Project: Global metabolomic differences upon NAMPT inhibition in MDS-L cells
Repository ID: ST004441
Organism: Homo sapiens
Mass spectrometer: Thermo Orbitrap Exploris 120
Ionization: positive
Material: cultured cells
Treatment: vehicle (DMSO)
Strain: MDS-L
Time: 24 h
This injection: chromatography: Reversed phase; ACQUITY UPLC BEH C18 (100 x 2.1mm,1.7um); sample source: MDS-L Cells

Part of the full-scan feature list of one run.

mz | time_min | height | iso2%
133.927 | 4.44 | 3.7e4 | -
106.022 | 4.44 | 3.3e4 | -
154.979 | 4.44 | 3.3e4 | -
119.517 | 4.45 | 4.6e4 | -
114.526 | 4.45 | 5.0e4 | -
138.495 | 4.45 | 3.4e4 | -
159.006 | 4.45 | 3.2e4 | -
300.921 | 4.45 | 2.9e4 | -
92.014 | 4.45 | 2.9e4 | -
99.515 | 4.46 | 1.0e5 | -
101.011 | 4.46 | 8.3e4 | -
83.039 | 4.46 | 4.5e4 | -
289.889 | 4.46 | 3.3e4 | -
173.959 | 4.46 | 2.9e4 | -
236.957 | 4.46 | 3.5e4 | -
115.964 | 4.47 | 3.5e5 | -
181.996 | 4.47 | 8.2e4 | -
117.028 | 4.47 | 4.0e4 | -
119.029 | 4.47 | 1.0e5 | -
133.975 | 4.47 | 7.7e4 | -
133.927 | 4.47 | 3.6e4 | -
156.991 | 4.47 | 2.1e5 | -
161.970 | 4.47 | 8.2e4 | -
127.075 | 4.47 | 3.3e4 | -
120.026 | 4.47 | 3.0e4 | -
70.013 | 4.48 | 2.8e5 | -
123.964 | 4.48 | 3.5e4 | -
363.790 | 4.48 | 3.3e4 | -
89.003 | 4.48 | 3.2e4 | -
101.012 | 4.48 | 6.9e4 | -
160.097 | 4.48 | 3.3e4 | -
74.531 | 4.48 | 3.1e4 | -
348.947 | 4.48 | 3.0e4 | -
177.477 | 4.48 | 2.9e4 | -
143.082 | 4.49 | 3.4e4 | -
275.960 | 4.49 | 3.0e4 | -
119.029 | 4.49 | 9.4e4 | -
98.016 | 4.49 | 8.1e4 | -
77.001 | 4.49 | 7.7e4 | -
101.060 | 4.49 | 4.0e4 | -
87.506 | 4.49 | 3.5e4 | -
154.086 | 4.49 | 2.9e4 | -
181.996 | 4.50 | 7.6e4 | -
248.901 | 4.50 | 2.8e4 | -
117.982 | 4.50 | 4.2e4 | -
131.162 | 4.50 | 3.1e4 | -
86.060 | 4.50 | 3.1e4 | -
129.066 | 4.50 | 3.1e4 | -
166.086 | 4.50 | 2.8e4 | -
161.969 | 4.51 | 7.6e4 | -
87.505 | 4.51 | 5.2e4 | -
200.990 | 4.51 | 3.6e4 | -
113.035 | 4.51 | 3.3e4 | -
100.513 | 4.51 | 5.7e4 | -
345.894 | 4.51 | 3.5e4 | -
113.029 | 4.52 | 5.7e4 | -
78.500 | 4.52 | 4.0e4 | -
67.996 | 4.52 | 4.0e4 | -
167.977 | 4.52 | 3.0e4 | -
115.964 | 4.53 | 3.5e5 | -
112.520 | 4.53 | 7.0e4 | -
100.014 | 4.53 | 2.3e5 | -
119.029 | 4.53 | 1.1e5 | -
143.959 | 4.53 | 1.0e5 | -
101.012 | 4.53 | 7.0e4 | -
120.026 | 4.53 | 3.5e4 | -
285.399 | 4.53 | 2.9e4 | -
91.025 | 4.53 | 2.9e4 | -
200.990 | 4.54 | 3.7e4 | -
101.012 | 4.55 | 7.7e4 | -
295.871 | 4.55 | 3.0e4 | -
508.828 | 4.55 | 2.9e4 | -
112.976 | 4.55 | 3.8e4 | -
139.003 | 4.55 | 2.9e4 | -
179.991 | 4.56 | 3.1e4 | -
112.519 | 4.56 | 8.1e4 | -
181.996 | 4.56 | 4.7e4 | -
271.402 | 4.56 | 3.9e4 | -
291.378 | 4.56 | 3.3e4 | -
301.887 | 4.57 | 4.8e4 | -
101.012 | 4.57 | 7.7e4 | -
170.469 | 4.57 | 4.1e4 | -
246.954 | 4.57 | 2.9e4 | -
115.964 | 4.58 | 3.1e5 | -
79.997 | 4.58 | 5.4e4 | -
148.958 | 4.58 | 5.0e4 | -
154.475 | 4.58 | 3.6e4 | -
120.028 | 4.58 | 3.0e4 | -
239.952 | 4.58 | 2.9e4 | -
100.014 | 4.58 | 1.9e5 | -
203.931 | 4.58 | 8.6e4 | -
244.957 | 4.58 | 3.5e4 | -
156.991 | 4.59 | 1.8e5 | -
108.015 | 4.59 | 3.9e4 | -
79.498 | 4.59 | 3.8e4 | -
285.400 | 4.59 | 3.2e4 | -
181.996 | 4.59 | 4.7e4 | -
99.034 | 4.59 | 4.0e4 | -
270.910 | 4.59 | 3.7e4 | -
179.493 | 4.59 | 3.5e4 | -
